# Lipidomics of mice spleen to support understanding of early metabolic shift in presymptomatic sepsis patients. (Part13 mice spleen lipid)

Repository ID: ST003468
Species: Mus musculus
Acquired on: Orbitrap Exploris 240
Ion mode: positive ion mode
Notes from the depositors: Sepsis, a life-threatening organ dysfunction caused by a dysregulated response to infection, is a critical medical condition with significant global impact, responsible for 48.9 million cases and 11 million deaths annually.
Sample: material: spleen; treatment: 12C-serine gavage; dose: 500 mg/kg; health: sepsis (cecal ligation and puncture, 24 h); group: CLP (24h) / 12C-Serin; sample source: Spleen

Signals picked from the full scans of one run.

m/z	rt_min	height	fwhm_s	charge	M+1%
835.498	13.41	2.5e5	3	-	-
840.649	13.41	2.3e5	4	-	-
1020.157	13.41	2.1e5	7	-	-
1133.274	13.41	2.1e5	5	-	-
553.408	13.41	2.0e5	5	-	-
804.591	13.42	1.7e6	5	1	42
774.637	13.42	1.6e6	8	1	49
1194.221	13.42	1.3e6	28	-	-
800.266	13.42	4.6e5	3	1	74
1043.574	13.42	3.7e5	3	-	-
1031.966	13.42	3.7e5	4	-	-
1020.558	13.42	3.6e5	6	-	-
1032.168	13.42	3.4e5	5	-	-
1285.701	13.42	3.0e5	3	-	-
1032.366	13.42	2.9e5	5	-	-
1299.960	13.42	2.9e5	5	2	124
1300.210	13.42	2.0e5	5	-	-
649.517	13.43	1.9e6	3	1	43
644.562	13.43	1.7e6	3	1	47
665.491	13.43	1.1e6	3	1	48
627.535	13.43	8.0e5	3	1	46
1008.747	13.43	3.6e5	7	-	-
1199.220	13.43	3.3e5	7	-	-
670.223	13.43	3.1e5	3	-	-
882.325	13.43	2.7e5	4	3	114
750.849	13.43	2.5e5	4	-	-
891.996	13.43	2.4e5	5	-	-
1314.470	13.43	2.4e5	5	2	111
742.414	13.43	2.3e5	5	-	-
807.606	13.43	2.1e5	3	-	-
1032.565	13.43	2.1e5	4	-	-
866.664	13.45	1.3e6	5	1	53
1043.775	13.45	4.0e5	5	-	-
767.289	13.45	3.7e5	4	-	-
672.590	13.45	3.4e5	4	-	-
1066.792	13.45	3.2e5	4	-	-
1067.192	13.45	3.0e5	5	-	-
1055.183	13.45	2.9e5	5	-	-
1079.001	13.45	2.8e5	5	-	-
872.647	13.45	2.7e5	9	2	60
1078.799	13.45	2.7e5	5	-	-
1343.992	13.45	2.3e5	4	-	-
1134.786	13.46	3.1e5	3	-	-
863.143	13.46	2.9e5	3	-	-
750.993	13.46	2.8e5	6	-	-
901.840	13.46	2.7e5	5	-	-
892.166	13.46	2.5e5	3	-	-
758.855	13.46	2.3e5	4	-	-
1067.392	13.46	2.2e5	5	-	-
1066.992	13.47	4.4e5	7	-	-
1090.008	13.47	2.5e5	3	-	-
670.577	13.48	1.4e6	3	1	47
675.533	13.48	1.2e6	3	1	47
691.506	13.48	6.4e5	4	1	41
718.610	13.48	3.5e5	6	-	-
1113.425	13.48	2.8e5	3	-	-
775.438	13.48	2.4e5	5	-	-
1124.831	13.48	2.3e5	5	-	-
388.254	13.48	2.2e5	11	-	-
792.165	13.48	2.1e5	4	-	-
911.346	13.48	2.1e5	5	3	118
602.549	13.48	2.0e5	3	-	-
1176.289	13.49	6.1e5	5	1	95
368.425	13.49	5.9e5	21	-	-
653.551	13.49	4.0e5	3	-	-
1102.017	13.49	3.7e5	5	-	-
580.567	13.49	2.9e5	3	-	-
1101.818	13.49	2.7e5	4	-	-
1090.206	13.49	2.6e5	4	-	-
901.672	13.49	2.4e5	5	-	-
792.306	13.49	2.2e5	4	-	-
1090.410	13.49	2.1e5	5	-	-
1101.615	13.49	2.0e5	5	-	-
990.183	13.50	2.0e6	4	1	97
1005.166	13.50	1.9e6	4	1	84
989.189	13.50	1.8e6	4	-	-
967.211	13.50	1.3e6	3	1	92
800.653	13.50	9.0e5	13	1	50
1118.221	13.50	4.9e5	5	-	-
1011.250	13.50	4.1e5	4	-	-
800.456	13.50	3.8e5	5	-	-
1025.261	13.50	3.3e5	4	-	-
1010.250	13.50	3.2e5	7	-	-
800.600	13.50	3.2e5	5	-	-
1141.205	13.50	3.0e5	3	1	72
1125.033	13.50	2.8e5	3	-	-
960.047	13.50	2.7e5	3	-	-
704.559	13.50	2.7e5	3	-	-
1102.206	13.50	2.6e5	5	-	-
877.160	13.50	2.6e5	3	-	-
1136.843	13.50	2.5e5	5	-	-
1166.281	13.50	2.4e5	6	-	-
808.890	13.50	2.0e5	4	-	-
850.669	13.51	1.8e6	5	1	50
1119.223	13.51	5.7e5	5	1	76
288.922	13.51	4.5e5	21	-	-
950.204	13.51	3.7e5	5	-	-
940.698	13.51	3.4e5	3	-	-
1085.345	13.51	2.9e5	3	1	96
1155.182	13.51	2.4e5	3	1	74
1140.211	13.51	2.3e5	3	-	-
878.159	13.51	2.3e5	3	-	-
1160.059	13.51	2.1e5	3	-	-
1113.623	13.51	2.0e5	5	-	-
930.858	13.51	2.0e5	7	-	-
1284.276	13.51	2.0e5	4	-	-
800.313	13.51	2.0e5	5	-	-
1148.451	13.51	1.9e5	4	-	-
782.606	13.52	1.5e6	4	1	45
850.271	13.52	4.2e5	7	1	50
1148.252	13.52	2.4e5	5	-	-
824.653	13.53	1.8e6	6	1	47
548.504	13.53	1.1e6	11	-	-
862.288	13.53	9.2e5	3	1	82
1000.290	13.53	5.3e5	4	1	57
999.291	13.53	5.1e5	4	-	-
998.293	13.53	5.0e5	4	-	-
569.434	13.53	4.0e5	5	-	-
929.222	13.53	3.6e5	3	-	-
624.556	13.53	3.0e5	3	-	-
629.511	13.53	2.7e5	3	-	-
949.198	13.53	2.4e5	4	-	-
1136.643	13.53	2.0e5	3	-	-
952.301	13.54	1.8e6	3	-	-
953.302	13.54	1.7e6	3	1	89
980.333	13.54	1.5e6	3	1	83
817.193	13.54	1.2e6	3	1	80
945.200	13.54	7.2e5	3	1	82
1254.278	13.54	5.4e5	20	-	-
931.222	13.54	4.3e5	3	1	60
690.603	13.54	2.8e5	3	-	-
1159.857	13.54	2.7e5	3	-	-
969.730	13.54	2.7e5	5	-	-
682.487	13.54	2.5e5	13	-	-
1285.274	13.54	2.2e5	6	-	-
1342.335	13.54	2.1e5	3	-	-
959.882	13.54	2.0e5	3	-	-
667.527	13.55	1.9e6	4	1	43
686.572	13.55	1.8e6	4	1	48
691.528	13.55	1.6e6	4	1	38
707.500	13.55	9.6e5	4	-	-
683.501	13.55	9.2e5	4	1	43
796.665	13.55	3.5e5	4	-	-
1194.683	13.55	3.4e5	3	-	-
304.300	13.55	2.9e5	12	-	-
978.761	13.55	2.6e5	10	-	-
1387.190	13.55	2.2e5	3	-	-
338.342	13.55	2.0e5	13	-	-
730.574	13.56	1.9e6	5	1	50
1059.257	13.56	8.9e5	5	1	81
908.281	13.56	8.0e5	3	1	84
752.558	13.56	6.4e5	4	1	75
1114.317	13.56	4.0e5	4	-	-
760.585	13.56	3.7e5	5	-	-
702.413	13.56	2.4e5	10	-	-
951.289	13.56	2.0e5	3	-	-
994.348	13.58	1.9e6	3	1	86
1008.353	13.58	1.6e6	3	-	-
1010.357	13.58	1.0e6	3	1	66
1007.343	13.58	9.5e5	3	-	-
1039.320	13.59	1.8e6	3	-	-
1038.320	13.59	1.5e6	3	-	-
876.684	13.60	2.0e6	4	1	60
892.297	13.60	1.8e6	3	1	52
897.636	13.60	1.2e6	5	-	-
688.586	13.60	8.9e5	5	-	-
802.572	13.60	7.6e5	4	-	-
426.319	13.60	6.5e5	4	-	-
836.168	13.61	1.6e6	3	-	-
359.028	13.61	1.5e6	4	-	-
1112.290	13.61	1.3e6	3	-	-
972.733	13.61	1.3e6	3	-	-
826.667	13.61	1.2e6	5	1	72
285.010	13.61	1.1e6	3	-	-
903.654	13.61	1.0e6	5	1	86
994.718	13.61	8.9e5	3	-	-
286.836	13.61	8.5e5	3	-	-
832.658	13.61	6.7e5	3	-	-
225.043	13.61	6.6e5	5	-	-
765.577	13.61	6.1e5	12	-	-
268.978	13.61	6.1e5	5	-	-
570.458	13.61	3.6e5	22	-	-
1148.460	13.62	2.1e6	3	-	-
355.070	13.62	1.9e6	3	1	26
1173.339	13.62	1.7e6	3	-	-
1167.256	13.62	1.6e6	5	-	-
1250.283	13.62	1.3e6	15	1	99
1111.291	13.62	1.2e6	3	-	-
299.062	13.62	1.1e6	5	-	-
1172.340	13.62	9.3e5	3	-	-
227.448	13.62	9.0e5	3	-	-
1160.341	13.62	9.0e5	3	-	-
286.586	13.62	7.9e5	3	-	-
838.627	13.62	7.5e5	4	1	61
1131.306	13.62	6.6e5	3	-	-
300.145	13.62	6.5e5	344	-	-
964.780	13.62	5.3e5	8	-	-
965.623	13.62	4.9e5	5	-	-
286.827	13.62	4.9e5	4	-	-
1168.257	13.63	2.2e6	5	1	109
1187.352	13.63	2.1e6	5	-	-
788.624	13.63	7.0e5	5	-	-
227.453	13.63	5.2e5	5	-	-
616.463	13.63	3.8e5	7	-	-
1195.223	13.64	1.6e6	6	1	96
817.194	13.64	8.4e5	3	2	141
537.535	13.64	4.2e5	12	-	-
693.565	13.65	1.6e6	3	1	40
952.301	13.65	1.3e6	3	1	59
980.332	13.65	1.2e6	4	1	88
819.193	13.65	6.2e5	3	-	-
659.484	13.65	5.6e5	3	1	62
620.562	13.65	4.5e5	3	-	-
984.331	13.65	2.7e5	3	-	-
313.274	13.66	1.2e6	4	1	15
1162.280	13.66	7.9e5	4	1	104
603.535	13.66	6.2e5	3	-	-
1118.226	13.66	6.1e5	3	1	104
569.514	13.66	5.6e5	3	-	-
732.589	13.66	5.1e5	4	-	-
371.240	13.66	4.7e5	7	-	-
1298.346	13.66	4.6e5	2	-	-
1166.284	13.66	3.5e5	3	-	-
721.455	13.66	3.5e5	3	-	-
1000.288	13.66	3.0e5	9	-	-
476.306	13.66	2.5e5	12	-	-
1155.185	13.66	2.5e5	3	-	-
953.741	13.66	2.3e5	7	-	-
654.470	13.66	2.2e5	3	-	-
297.082	13.66	2.1e5	16	-	-
566.570	13.66	2.0e5	16	-	-
628.587	13.67	8.2e5	3	-	-
1220.039	13.67	5.8e5	3	1	110
1209.279	13.67	3.0e5	9	-	-
615.572	13.67	2.8e5	5	-	-
1157.181	13.67	2.4e5	4	-	-
642.599	13.67	2.2e5	4	-	-
685.240	13.68	2.0e6	4	1	64
629.551	13.68	1.8e6	4	1	40
667.505	13.68	9.8e5	3	1	43
1133.275	13.68	8.4e5	3	-	-
1132.274	13.68	5.6e5	4	-	-
852.685	13.68	4.8e5	11	1	59
674.608	13.68	3.9e5	3	-	-
1179.286	13.68	3.6e5	3	1	67
370.404	13.68	2.8e5	3	-	-
892.744	13.68	2.7e5	3	-	-
611.539	13.68	2.4e5	3	-	-
1186.018	13.70	1.7e6	3	1	78
842.663	13.71	1.8e6	5	1	48
1443.257	13.71	1.4e6	5	1	115
1386.193	13.71	1.2e6	5	1	131
782.607	13.71	1.1e6	5	1	53
1442.256	13.71	9.0e5	5	-	-
839.700	13.71	5.3e5	5	1	53
677.548	13.71	3.4e5	5	-	-
679.482	13.71	2.6e5	3	-	-
655.566	13.71	2.4e5	3	-	-
1429.235	13.71	2.4e5	5	1	94
804.589	13.71	2.4e5	5	-	-
283.175	13.71	2.4e5	15	-	-
1416.223	13.71	2.2e5	5	-	-
1212.034	13.72	1.6e6	3	1	86
654.603	13.72	1.1e6	4	1	45
640.585	13.72	1.1e6	7	1	42
577.519	13.72	6.7e5	4	1	38
668.618	13.72	5.1e5	7	1	43
672.593	13.72	4.7e5	5	-	-
595.530	13.72	4.6e5	4	1	41
756.591	13.72	4.5e5	5	1	44
846.622	13.72	3.3e5	3	-	-
1262.049	13.73	1.0e6	3	1	77
686.551	13.73	7.6e5	4	1	60
339.289	13.73	3.8e5	7	-	-
771.638	13.73	3.0e5	3	-	-
672.535	13.73	2.1e5	5	-	-
892.679	13.74	1.5e6	4	1	54
613.462	13.74	1.3e6	3	1	39
951.325	13.74	9.5e5	3	-	-
950.325	13.74	9.0e5	3	-	-
964.331	13.74	5.1e5	3	-	-
341.305	13.74	4.7e5	4	-	-
718.635	13.74	4.6e5	3	-	-
1312.067	13.74	4.0e5	3	1	105
979.355	13.74	3.3e5	3	-	-
963.318	13.74	3.0e5	3	-	-
1175.283	13.74	2.8e5	8	-	-
1238.047	13.74	2.6e5	3	-	-
729.497	13.74	2.3e5	3	-	-
1296.143	13.75	1.9e6	3	-	-
1325.175	13.75	6.9e5	3	1	98
645.545	13.75	5.8e5	3	1	38
1339.189	13.75	5.6e5	3	1	78
1324.172	13.75	4.9e5	3	-	-
1286.272	13.75	3.9e5	15	-	-
1338.186	13.75	3.7e5	3	-	-
948.787	13.75	2.4e5	8	1	71
1208.281	13.75	2.4e5	7	-	-
658.514	13.75	2.2e5	10	-	-
709.514	13.76	1.5e6	26	-	-
688.586	13.76	1.1e6	3	1	47
866.665	13.76	7.1e5	5	1	62
653.571	13.76	4.9e5	3	1	46
716.643	13.76	4.0e5	3	-	-
909.279	13.76	3.8e5	5	1	78
908.277	13.76	3.7e5	5	-	-
744.673	13.76	3.3e5	4	-	-
730.657	13.76	2.8e5	3	-	-
706.497	13.76	2.6e5	12	-	-
820.703	13.76	2.5e5	5	-	-
1288.066	13.76	2.5e5	3	-	-
971.313	13.76	2.3e5	4	-	-
600.468	13.76	2.0e5	14	-	-
966.317	13.77	1.9e6	5	1	85
889.233	13.77	1.1e6	4	1	84
945.200	13.77	8.7e5	3	1	73
931.221	13.77	7.1e5	4	1	57
930.219	13.77	6.7e5	4	-	-
929.221	13.77	6.6e5	4	-	-
711.517	13.77	2.8e5	3	-	-
818.194	13.77	2.7e5	3	-	-
828.650	13.77	2.3e5	7	1	58
579.534	13.77	2.1e5	4	-	-
688.611	13.78	1.1e6	4	1	39
764.640	13.78	7.8e5	6	1	52
1132.274	13.78	6.2e5	6	1	110
1243.176	13.78	4.6e5	3	-	-
769.596	13.78	4.2e5	7	1	49
603.535	13.78	4.0e5	4	-	-
1446.158	13.78	3.4e5	5	1	128
817.194	13.78	2.8e5	3	-	-
601.517	13.78	2.6e5	5	-	-
1024.219	13.78	2.6e5	3	1	92
621.546	13.78	2.4e5	3	-	-
999.289	13.78	2.0e5	5	-	-
685.204	13.78	2.0e5	15	-	-
746.326	13.79	4.7e5	4	-	-
785.570	13.79	2.2e5	7	-	-
725.397	13.79	2.2e5	3	-	-
1058.256	13.80	1.3e6	6	1	101
1114.315	13.81	4.6e5	5	1	91
627.533	13.81	3.3e5	3	-	-
804.490	13.81	2.3e5	15	-	-
781.582	13.81	2.1e5	4	-	-
620.598	13.83	2.0e6	4	1	39
594.582	13.83	1.9e6	4	1	40
642.580	13.83	1.4e6	4	1	41
616.564	13.83	1.3e6	4	1	39
868.680	13.83	1.3e6	5	1	54
576.572	13.83	8.2e5	3	1	41
693.687	13.83	7.5e5	4	1	43
790.655	13.83	7.4e5	5	1	68
667.671	13.83	6.5e5	3	1	39
602.587	13.83	6.4e5	4	1	42
795.612	13.83	5.7e5	5	1	51
774.601	13.83	5.2e5	6	1	55
228.105	13.83	2.7e5	16	-	-
632.538	13.83	2.3e5	3	-	-
614.484	13.83	2.2e5	9	-	-
982.258	13.83	2.1e5	3	-	-
1086.160	13.84	2.1e6	3	1	109
1142.221	13.84	9.0e5	3	1	99
846.718	13.84	3.2e5	5	1	70
1372.164	13.84	3.1e5	3	-	-
811.583	13.84	3.0e5	4	-	-
452.395	13.84	2.3e5	15	-	-
818.685	13.84	2.3e5	3	-	-
1371.165	13.84	2.2e5	3	-	-
440.358	13.84	2.1e5	15	-	-
1427.225	13.84	2.1e5	3	1	103
1264.206	13.85	1.7e6	4	1	106
722.528	13.85	1.7e6	64	1	58
1278.223	13.85	1.4e6	4	1	114
848.638	13.85	1.4e6	4	1	54
1130.350	13.85	1.3e6	4	-	-
792.670	13.85	1.2e6	4	1	49
1204.240	13.85	9.9e5	5	1	106
1218.254	13.85	8.7e5	5	1	96
842.664	13.85	8.3e5	5	-	-
869.756	13.85	5.4e5	4	1	51
883.771	13.85	5.2e5	4	-	-
1257.106	13.85	5.2e5	4	1	110
1102.315	13.85	5.0e5	3	-	-
900.651	13.85	4.2e5	4	1	49
837.680	13.85	4.1e5	5	1	58
894.633	13.85	2.9e5	3	1	69
1105.315	13.85	2.8e5	5	-	-
341.305	13.85	2.8e5	3	-	-
1263.192	13.85	2.3e5	7	-	-
1159.363	13.85	2.3e5	5	-	-
1245.132	13.85	1.9e5	3	-	-
666.603	13.86	9.2e5	4	1	45
680.619	13.86	8.6e5	4	1	48
800.616	13.86	5.1e5	3	-	-
1270.263	13.86	4.3e5	5	1	46
855.741	13.86	3.4e5	4	1	82
692.619	13.86	2.7e5	4	-	-
706.634	13.86	2.5e5	3	-	-
274.274	13.86	2.3e5	15	-	-
870.688	13.86	2.2e5	4	-	-
